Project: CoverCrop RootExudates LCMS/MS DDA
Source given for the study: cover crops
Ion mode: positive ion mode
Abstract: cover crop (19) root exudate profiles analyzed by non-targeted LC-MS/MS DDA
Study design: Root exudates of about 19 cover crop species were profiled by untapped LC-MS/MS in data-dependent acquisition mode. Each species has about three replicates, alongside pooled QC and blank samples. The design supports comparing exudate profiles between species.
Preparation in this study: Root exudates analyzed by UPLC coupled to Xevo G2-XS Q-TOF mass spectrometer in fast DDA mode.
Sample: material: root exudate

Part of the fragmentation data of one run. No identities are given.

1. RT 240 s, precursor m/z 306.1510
93.0764  4
100.1093  6
114.0878  7
117.0741  4
119.0852  4
121.0770  34
123.0505  7
127.0752  5
128.1437  5
147.0551  11
148.0639  5
163.0869  100
165.0671  19
165.0742  8
175.0862  5
180.1365  4
189.0660  51
190.0662  4
197.0597  4
206.1235  9
207.0732  17
207.0867  9
208.0853  4
224.0911  6
224.1221  7
230.0971  9
235.0927  4
278.0739  5

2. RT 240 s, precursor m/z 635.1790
100.0888  17
210.1030  20
239.1596  33
252.1860  40
333.2150  32
353.1248  22
371.1716  19
381.1216  16
398.2164  23
410.1607  20
449.1332  17
456.8612  16
473.1400  100
474.1601  16
474.4678  16
474.8798  17
478.2530  20
502.7659  50
506.3473  28
522.2227  26
565.2080  18
585.1273  17
588.9443  17
590.0453  31
600.2374  26
606.4040  31
617.2526  19
617.4211  20

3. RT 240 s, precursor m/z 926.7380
485.3428  24
529.6870  35
711.6863  30
808.7479  25
838.9814  79
856.9327  56
884.2958  26
901.1066  26
903.3732  44
907.6481  36
908.6357  25
910.6674  34
912.3771  23
915.9488  28
918.1229  100
918.9433  43
919.8359  23
920.9351  20
922.0832  46
923.5168  48
923.9647  29
924.0869  35
924.5295  30
924.7863  25
925.1097  24

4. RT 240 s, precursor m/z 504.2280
103.0388  19
147.0649  5
269.0932  100
343.0934  12

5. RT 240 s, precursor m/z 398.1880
55.0507  7
84.0837  6
100.1128  100
101.1198  8
107.0663  7
112.1113  6
135.0963  5
164.0406  9
177.1260  6
186.1485  8
204.0763  5
207.0711  10
213.1555  14
224.0702  7
230.0475  7
230.2321  12
239.1242  6
248.1125  6
272.7167  6
282.0721  12
298.1097  5
306.1268  7
307.1543  13
312.0714  7
312.1227  16
312.1454  8
312.2662  6
381.1992  9

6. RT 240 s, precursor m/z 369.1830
69.0712  10
83.0663  13
89.0613  10
100.1169  29
127.0792  35
142.0888  10
149.0309  15
155.1099  11
164.0915  10
174.0860  11
201.1147  16
205.0913  14
216.0304  13
225.1005  17
241.1220  15
244.1206  13
265.0931  14
268.0598  11
274.1711  10
280.0721  11
282.0576  14
306.1351  14
328.1904  100
329.1939  21
341.1462  19
351.2426  15
352.1856  13
369.1818  48

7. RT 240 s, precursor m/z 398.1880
83.0858  14
95.0862  16
100.1095  84
100.1171  100
179.0650  14
186.1711  19
193.0976  10
213.1601  29
214.2159  17
230.1556  8
233.1456  12
236.0928  11
241.0496  14
257.1010  9
281.0150  9
294.1186  27
307.1907  9
311.0911  19
311.1286  8
312.0834  16
312.1229  37
357.2049  9
363.1707  8
363.2566  8
369.2357  9
380.2394  17
381.0339  8
381.1956  8

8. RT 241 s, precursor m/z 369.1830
85.0676  31
85.1000  27
86.0394  35
100.1138  36
103.0430  33
127.0753  100
129.0391  44
129.0885  31
152.1127  27
156.1002  35
157.0914  28
183.1056  29
184.0956  34
217.1501  31
220.1391  38
241.1239  30
283.0880  75
288.1955  38
297.1712  78
297.1861  63
310.1290  33
320.1186  28
324.0535  31
328.1913  46
333.1815  31
351.1497  27
352.1668  27
352.1904  37

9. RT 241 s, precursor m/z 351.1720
87.0795  20
107.0647  30
125.0955  19
127.0747  32
127.0842  42
128.0824  20
157.0862  29
160.1031  22
165.1086  22
187.1506  23
207.0611  22
207.0763  19
221.0606  34
221.0775  88
221.0893  100
225.1393  24
228.9076  24
253.0762  25
258.1175  23
270.1251  22
271.1630  26
273.1912  20
293.0948  22
293.1767  20
305.2074  24
315.2021  24
322.1947  26
333.2035  26

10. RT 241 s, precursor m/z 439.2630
82.0703  7
114.0914  100
115.0711  10
135.1200  7
191.0870  8
195.1537  12
213.1924  9
226.1956  16
227.1748  19
234.9661  16
263.1013  8
265.0826  37
284.0934  15
306.8141  25
307.1024  9
309.1266  17
310.0700  11
319.1430  13
326.1632  8
326.2581  26
334.0522  9
339.2287  8
367.1088  8
399.0559  19
421.1726  10
421.2010  9
421.2754  10
439.2603  22

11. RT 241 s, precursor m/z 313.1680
96.0819  19
100.1114  42
114.0891  70
126.0970  25
143.0506  19
166.0790  20
184.1714  33
184.1810  24
185.0234  18
201.1966  99
207.0950  17
208.1150  33
211.1187  22
213.1981  100
214.1218  22
216.1416  38
216.9801  18
221.1242  18
228.1013  18
229.1339  18
236.1472  18
240.0635  17
257.0863  49
257.0989  33
278.1618  18
280.1610  20
297.2708  25
298.1425  33

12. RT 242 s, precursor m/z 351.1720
89.0634  4
105.0359  4
114.1091  11
127.0767  10
146.0985  4
149.0586  5
153.0609  4
169.0653  12
173.0983  8
176.1092  6
177.0595  11
180.1021  4
196.1546  4
207.0647  8
210.1296  6
215.1420  5
220.0606  6
221.0828  100
222.0823  8
228.1078  10
242.0704  5
254.0804  5
270.1106  12
286.2033  5
308.1584  5
334.1038  5
334.1316  5
334.2319  6
